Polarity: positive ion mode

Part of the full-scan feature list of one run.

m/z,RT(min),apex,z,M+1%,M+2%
637.648,17.25,4.4e1,-,-,-
215.126,17.25,3.9e1,-,-,-
584.607,17.25,3.1e1,-,-,-
444.337,17.25,2.6e1,-,-,-
579.548,17.26,4.8e1,-,-,-
686.656,17.26,4.7e1,-,-,-
563.527,17.26,4.3e1,-,-,-
733.728,17.26,2.7e1,-,-,-
682.614,17.26,2.3e1,-,-,-
569.849,17.26,1.8e1,-,-,-
492.464,17.26,1.3e1,-,-,-
628.575,17.27,4.8e1,-,-,-
670.615,17.27,3.7e1,-,-,-
575.540,17.27,3.1e1,-,-,-
525.514,17.27,2.7e1,-,-,-
519.454,17.27,2.1e1,-,-,-
641.672,17.27,1.6e1,-,-,-
522.496,17.28,5.0e1,-,-,-
589.541,17.28,4.5e1,-,-,-
569.570,17.28,3.7e1,-,-,-
742.503,17.28,3.2e1,-,-,-
722.755,17.28,2.3e1,-,-,-
630.767,17.28,1.9e1,-,-,-
731.715,17.28,1.8e1,-,-,-
355.283,17.28,5.3e1,-,-,-
487.364,17.28,5.0e1,1,35,-
649.634,17.28,4.8e1,-,-,-
605.571,17.28,4.4e1,-,-,-
553.544,17.28,3.8e1,-,-,-
422.342,17.28,3.6e1,-,-,-
537.910,17.28,2.5e1,-,-,-
741.868,17.28,2.3e1,-,-,-
480.455,17.28,1.8e1,-,-,-
1103.748,17.28,1.7e1,-,-,-
505.436,17.28,1.5e1,-,-,-
752.702,17.28,1.2e1,-,-,-
362.931,17.29,5.1e1,-,-,-
658.615,17.29,4.8e1,-,-,-
631.587,17.29,4.0e1,-,-,-
615.548,17.29,3.3e1,-,-,-
747.540,17.29,2.9e1,-,-,-
492.448,17.29,1.6e1,-,-,-
136.023,17.29,1.2e1,-,-,-
572.507,17.30,3.3e1,-,-,-
718.715,17.30,3.1e1,-,-,-
444.344,17.30,2.6e1,-,-,-
533.480,17.30,2.3e1,-,-,-
634.862,17.30,2.3e1,-,-,-
414.278,17.30,2.2e1,-,-,-
770.839,17.30,2.0e1,-,-,-
750.777,17.30,1.7e1,-,-,-
408.359,17.30,1.7e1,-,-,-
501.857,17.30,1.5e1,-,-,-
767.518,17.30,1.3e1,-,-,-
554.431,17.30,1.3e1,-,-,-
531.394,17.31,5.2e1,-,-,-
498.892,17.31,3.7e1,-,-,-
304.974,17.31,3.3e1,-,-,-
625.642,17.31,3.3e1,-,-,-
802.782,17.31,2.2e1,-,-,-
521.474,17.31,2.0e1,-,-,-
504.452,17.31,2.0e1,-,-,-
773.807,17.31,1.7e1,-,-,-
485.370,17.31,1.4e1,-,-,-
688.662,17.32,4.8e1,-,-,-
597.611,17.32,3.8e1,-,-,-
182.194,17.32,3.5e1,-,-,-
229.140,17.32,3.4e1,-,-,-
575.528,17.32,3.0e1,-,-,-
535.504,17.32,2.4e1,-,-,-
527.536,17.32,2.2e1,-,-,-
710.661,17.32,2.1e1,-,-,-
464.398,17.32,2.1e1,-,-,-
560.514,17.33,4.2e1,-,-,-
661.650,17.33,3.2e1,-,-,-
626.652,17.33,2.9e1,-,-,-
655.577,17.33,1.8e1,-,-,-
702.673,17.33,5.2e1,-,-,-
553.554,17.33,4.3e1,-,-,-
555.563,17.33,2.5e1,-,-,-
559.493,17.33,2.1e1,-,-,-
750.777,17.33,1.7e1,-,-,-
633.602,17.34,5.1e1,-,-,-
600.546,17.34,4.9e1,-,-,-
182.191,17.34,4.3e1,-,-,-
698.656,17.34,4.1e1,-,-,-
569.584,17.34,3.1e1,-,-,-
634.878,17.34,2.6e1,-,-,-
719.721,17.34,2.2e1,-,-,-
514.536,17.34,2.1e1,-,-,-
362.925,17.35,5.3e1,-,-,-
579.562,17.35,4.9e1,-,-,-
682.651,17.35,4.4e1,-,-,-
549.513,17.35,3.8e1,-,-,-
556.582,17.35,3.2e1,-,-,-
659.629,17.35,2.9e1,-,-,-
712.667,17.35,2.7e1,-,-,-
702.866,17.35,2.1e1,-,-,-
654.632,17.36,5.0e1,-,-,-
598.615,17.36,4.3e1,-,-,-
498.900,17.36,3.6e1,-,-,-
539.533,17.36,3.2e1,-,-,-
645.615,17.36,3.0e1,-,-,-
528.554,17.36,2.3e1,-,-,-
331.204,17.36,1.4e1,-,-,-
688.677,17.37,4.1e1,-,-,-
508.484,17.37,3.2e1,-,-,-
605.888,17.37,3.0e1,-,-,-
496.485,17.37,2.7e1,-,-,-
229.143,17.38,4.0e1,-,-,-
573.514,17.38,2.5e1,-,-,-
508.936,17.38,2.2e1,-,-,-
339.349,17.38,2.0e1,-,-,-
486.496,17.38,1.4e1,-,-,-
534.500,17.39,4.4e1,-,-,-
716.699,17.39,3.2e1,-,-,-
675.654,17.39,3.0e1,-,-,-
561.515,17.39,2.9e1,-,-,-
533.460,17.39,2.6e1,-,-,-
543.463,17.39,1.6e1,-,-,-
677.673,17.39,3.6e1,-,-,-
627.564,17.39,3.3e1,-,-,-
734.778,17.39,3.3e1,-,-,-
613.531,17.39,3.0e1,-,-,-
663.465,17.39,2.4e1,-,-,-
259.154,17.39,1.8e1,-,-,-
484.489,17.39,1.7e1,-,-,-
737.769,17.39,1.1e1,-,-,-
273.165,17.40,4.9e1,-,-,-
730.711,17.40,3.4e1,-,-,-
841.798,17.40,1.5e1,-,-,-
591.555,17.41,5.1e1,-,-,-
455.309,17.41,4.8e1,-,-,-
575.518,17.41,4.4e1,-,-,-
684.201,17.41,4.3e1,-,-,-
547.499,17.41,3.0e1,-,-,-
700.219,17.41,2.6e1,-,-,-
689.161,17.41,2.4e1,-,-,-
751.547,17.41,1.7e1,-,-,-
1023.671,17.41,1.5e1,-,-,-
649.649,17.42,5.1e1,-,-,-
611.627,17.42,4.3e1,-,-,-
823.547,17.42,3.4e1,-,-,-
546.498,17.42,3.4e1,-,-,-
626.650,17.42,3.4e1,-,-,-
699.212,17.42,3.3e1,-,-,-
545.466,17.42,2.5e1,-,-,-
770.857,17.42,2.1e1,-,-,-
469.924,17.43,4.5e1,-,-,-
673.635,17.43,3.8e1,-,-,-
696.640,17.43,3.5e1,-,-,-
663.655,17.43,3.5e1,-,-,-
598.623,17.43,3.2e1,-,-,-
685.202,17.43,3.1e1,-,-,-
686.210,17.43,2.7e1,-,-,-
639.551,17.43,2.0e1,-,-,-
870.777,17.43,1.3e1,-,-,-
656.609,17.44,4.3e1,-,-,-
522.502,17.44,4.2e1,-,-,-
700.672,17.44,4.1e1,-,-,-
528.540,17.44,3.0e1,-,-,-
587.518,17.44,3.0e1,-,-,-
537.509,17.44,3.0e1,-,-,-
573.503,17.44,2.7e1,-,-,-
102.092,17.44,2.3e1,-,-,-
514.536,17.44,1.9e1,-,-,-
456.317,17.44,1.3e1,-,-,-
540.544,17.44,4.9e1,-,-,-
524.516,17.44,4.6e1,-,-,-
551.519,17.44,3.9e1,-,-,-
566.886,17.44,3.6e1,-,-,-
215.125,17.44,3.5e1,-,-,-
679.687,17.44,3.4e1,-,-,-
537.917,17.44,2.6e1,-,-,-
494.463,17.44,2.2e1,-,-,-
508.939,17.44,1.3e1,-,-,-
588.547,17.45,5.1e1,-,-,-
659.611,17.45,3.9e1,-,-,-
714.688,17.45,3.3e1,-,-,-
643.590,17.45,3.2e1,-,-,-
570.584,17.45,3.1e1,-,-,-
708.730,17.45,2.8e1,-,-,-
217.103,17.45,2.3e1,-,-,-
637.642,17.46,4.5e1,-,-,-
665.673,17.46,4.5e1,-,-,-
579.557,17.46,4.1e1,-,-,-
603.562,17.46,4.1e1,-,-,-
698.223,17.46,4.1e1,-,-,-
670.611,17.46,3.7e1,-,-,-
512.517,17.46,3.2e1,-,-,-
549.503,17.46,3.0e1,-,-,-
585.502,17.46,2.6e1,-,-,-
558.500,17.46,2.3e1,-,-,-
571.489,17.46,2.0e1,-,-,-
486.502,17.46,1.4e1,-,-,-
605.571,17.47,5.4e1,-,-,-
522.494,17.47,4.2e1,-,-,-
613.551,17.47,3.6e1,-,-,-
419.314,17.47,3.1e1,-,-,-
657.611,17.47,2.9e1,-,-,-
584.613,17.47,2.5e1,-,-,-
186.152,17.47,1.6e1,-,-,-
534.500,17.48,3.7e1,-,-,-
535.495,17.48,2.9e1,-,-,-
685.214,17.48,2.3e1,-,-,-
613.648,17.48,1.6e1,-,-,-
672.635,17.49,4.8e1,-,-,-
631.587,17.49,4.6e1,-,-,-
575.530,17.49,4.4e1,-,-,-
718.719,17.49,3.5e1,-,-,-
705.709,17.49,3.3e1,-,-,-
583.581,17.49,3.0e1,-,-,-
498.494,17.49,2.5e1,-,-,-
496.478,17.49,2.5e1,-,-,-
760.759,17.49,2.4e1,-,-,-
511.494,17.49,2.3e1,-,-,-
685.640,17.49,2.1e1,-,-,-
471.325,17.49,2.0e1,-,-,-
509.483,17.49,1.7e1,-,-,-
809.873,17.49,1.4e1,-,-,-
588.535,17.50,4.8e1,-,-,-
661.632,17.50,4.7e1,-,-,-
534.493,17.50,4.6e1,-,-,-
560.510,17.50,4.3e1,-,-,-
577.538,17.50,4.0e1,-,-,-
600.541,17.50,4.0e1,-,-,-
583.602,17.50,3.6e1,-,-,-
520.478,17.50,3.6e1,-,-,-
555.561,17.50,2.5e1,-,-,-
605.894,17.50,2.1e1,-,-,-
569.843,17.50,1.7e1,-,-,-
517.440,17.50,1.6e1,-,-,-
652.670,17.50,5.4e1,-,-,-
595.591,17.50,4.9e1,-,-,-
621.609,17.50,4.7e1,-,-,-
338.340,17.50,4.7e1,-,-,-
645.601,17.50,4.6e1,-,-,-
659.622,17.50,2.7e1,-,-,-
705.587,17.50,2.6e1,-,-,-
626.544,17.50,2.6e1,-,-,-
671.620,17.50,2.5e1,-,-,-
518.474,17.50,2.5e1,-,-,-
687.664,17.50,2.2e1,-,-,-
413.273,17.51,5.1e1,-,-,-
702.684,17.51,4.7e1,-,-,-
617.567,17.51,4.3e1,-,-,-
615.556,17.51,4.2e1,-,-,-
700.651,17.51,4.2e1,-,-,-
539.525,17.51,3.1e1,-,-,-
525.512,17.51,2.7e1,-,-,-
544.478,17.51,2.1e1,-,-,-
523.489,17.51,1.8e1,-,-,-
688.671,17.52,5.4e1,-,-,-
526.530,17.52,4.9e1,-,-,-
579.564,17.52,4.7e1,-,-,-
589.541,17.52,3.8e1,-,-,-
510.503,17.52,3.8e1,-,-,-
599.525,17.52,3.1e1,-,-,-
539.535,17.52,3.1e1,-,-,-
573.512,17.52,2.9e1,-,-,-
709.759,17.52,1.6e1,-,-,-
469.917,17.53,4.1e1,-,-,-
614.559,17.53,4.0e1,-,-,-
229.140,17.53,3.7e1,-,-,-
570.602,17.53,3.3e1,-,-,-
698.659,17.53,3.2e1,-,-,-
537.909,17.53,2.6e1,-,-,-
726.688,17.53,2.4e1,-,-,-
699.650,17.53,2.2e1,-,-,-
554.564,17.54,5.3e1,-,-,-
273.169,17.54,4.4e1,-,-,-
575.520,17.54,3.8e1,-,-,-
760.732,17.54,3.4e1,-,-,-
533.476,17.54,2.3e1,-,-,-
513.517,17.54,2.1e1,-,-,-
492.451,17.54,1.8e1,-,-,-
518.461,17.54,1.8e1,-,-,-
136.020,17.54,1.2e1,-,-,-
609.620,17.55,4.4e1,-,-,-
684.633,17.55,3.9e1,-,-,-
577.547,17.55,3.7e1,-,-,-
629.566,17.55,3.5e1,-,-,-
728.693,17.55,2.8e1,-,-,-
584.623,17.55,2.8e1,-,-,-
669.614,17.55,2.6e1,-,-,-
802.787,17.55,2.3e1,-,-,-
1222.736,17.55,1.6e1,-,-,-
745.754,17.55,1.4e1,-,-,-
688.659,17.55,5.3e1,-,-,-
602.555,17.55,5.0e1,-,-,-
574.531,17.55,4.8e1,-,-,-
598.624,17.55,4.2e1,-,-,-
700.663,17.55,4.0e1,-,-,-
682.634,17.55,3.5e1,-,-,-
561.506,17.55,3.3e1,-,-,-
731.719,17.55,3.1e1,-,-,-
569.460,17.55,1.3e1,-,-,-
630.585,17.56,5.5e1,-,-,-
565.540,17.56,5.4e1,-,-,-
520.485,17.56,3.4e1,-,-,-
545.477,17.56,2.8e1,-,-,-
511.502,17.56,2.4e1,-,-,-
640.674,17.56,2.4e1,-,-,-
719.721,17.56,2.3e1,-,-,-
217.103,17.56,2.2e1,-,-,-
494.464,17.56,2.1e1,-,-,-
509.475,17.56,1.6e1,-,-,-
182.191,17.57,3.9e1,-,-,-
670.619,17.57,3.8e1,-,-,-
598.504,17.57,3.0e1,-,-,-
421.330,17.57,2.9e1,-,-,-
273.164,17.58,4.8e1,-,-,-
587.520,17.58,3.2e1,-,-,-
443.326,17.58,3.1e1,-,-,-
643.576,17.58,2.5e1,-,-,-
558.480,17.58,2.1e1,-,-,-
702.670,17.59,5.0e1,-,-,-
201.232,17.59,3.2e1,-,-,-
665.661,17.59,3.1e1,-,-,-
128.142,17.59,2.8e1,-,-,-
773.801,17.59,2.7e1,-,-,-
626.557,17.59,2.6e1,-,-,-
559.504,17.59,2.1e1,-,-,-
518.475,17.59,1.5e1,-,-,-
575.533,17.60,3.5e1,-,-,-
338.340,17.60,3.4e1,-,-,-
570.592,17.60,3.1e1,-,-,-
186.152,17.60,2.8e1,-,-,-
717.690,17.60,2.5e1,-,-,-
630.765,17.60,1.4e1,-,-,-
102.128,17.61,4.8e1,-,-,-
605.571,17.61,4.1e1,-,-,-
628.570,17.61,3.6e1,-,-,-
823.535,17.61,3.5e1,-,-,-
666.811,17.61,2.9e1,-,-,-
536.512,17.61,4.9e1,-,-,-
635.615,17.61,4.5e1,-,-,-
413.265,17.61,3.6e1,-,-,-
326.880,17.61,3.0e1,-,-,-
841.777,17.61,2.9e1,-,-,-
455.310,17.61,2.2e1,-,-,-
571.482,17.61,1.4e1,-,-,-
549.511,17.62,3.8e1,-,-,-
643.588,17.62,3.1e1,-,-,-
508.925,17.62,1.7e1,-,-,-
722.412,17.62,1.6e1,-,-,-
326.874,17.63,3.2e1,-,-,-
612.642,17.63,3.0e1,-,-,-
526.535,17.63,2.9e1,-,-,-
598.827,17.63,2.7e1,-,-,-
573.506,17.63,2.2e1,-,-,-
431.912,17.63,2.1e1,-,-,-
506.467,17.63,1.5e1,-,-,-
661.623,17.64,4.3e1,-,-,-
710.660,17.64,2.4e1,-,-,-
870.769,17.65,5.2e1,-,-,-
540.533,17.65,4.8e1,-,-,-
1006.765,17.65,4.6e1,-,-,-
684.645,17.65,3.1e1,1,53,-
599.515,17.65,2.7e1,-,-,-
570.581,17.65,2.6e1,-,-,-
970.704,17.65,2.0e1,-,-,-
576.918,17.65,1.5e1,-,-,-
589.549,17.66,3.3e1,-,-,-
469.100,17.66,3.2e1,-,-,-
613.544,17.66,3.1e1,-,-,-
625.540,17.66,2.4e1,-,-,-
938.758,17.66,5.0e1,-,-,-
771.843,17.66,3.0e1,-,-,-
1113.744,17.66,2.4e1,-,-,-
1385.690,17.66,2.1e1,-,-,-
1317.722,17.66,2.1e1,-,-,-
1482.679,17.66,2.1e1,-,-,-
532.482,17.66,1.6e1,-,-,-
1221.742,17.67,4.5e1,1,75,-
530.838,17.67,3.3e1,-,-,-
586.530,17.67,3.2e1,-,-,-
773.817,17.67,2.6e1,-,-,-
571.492,17.67,2.1e1,-,-,-
1013.818,17.68,4.3e1,-,-,-
554.553,17.68,4.1e1,-,-,-
1246.756,17.68,4.1e1,-,-,-
672.636,17.68,3.9e1,-,-,-
1314.752,17.68,3.0e1,-,-,-
462.849,17.68,2.0e1,-,-,-
1550.673,17.68,1.8e1,-,-,-
651.860,17.68,1.7e1,-,-,-
644.611,17.69,4.8e1,-,-,-
1178.764,17.69,4.8e1,-,-,-
1074.736,17.69,4.6e1,-,-,-
730.709,17.69,3.5e1,-,-,-
1210.709,17.69,3.3e1,-,-,-
688.657,17.70,5.1e1,-,-,-
609.613,17.70,4.7e1,-,-,-
631.576,17.70,4.5e1,-,-,-
945.840,17.70,3.8e1,-,-,-
1278.702,17.70,3.5e1,-,-,-
561.503,17.70,3.2e1,-,-,-
1421.807,17.70,2.6e1,-,-,-
786.819,17.70,2.2e1,-,-,-
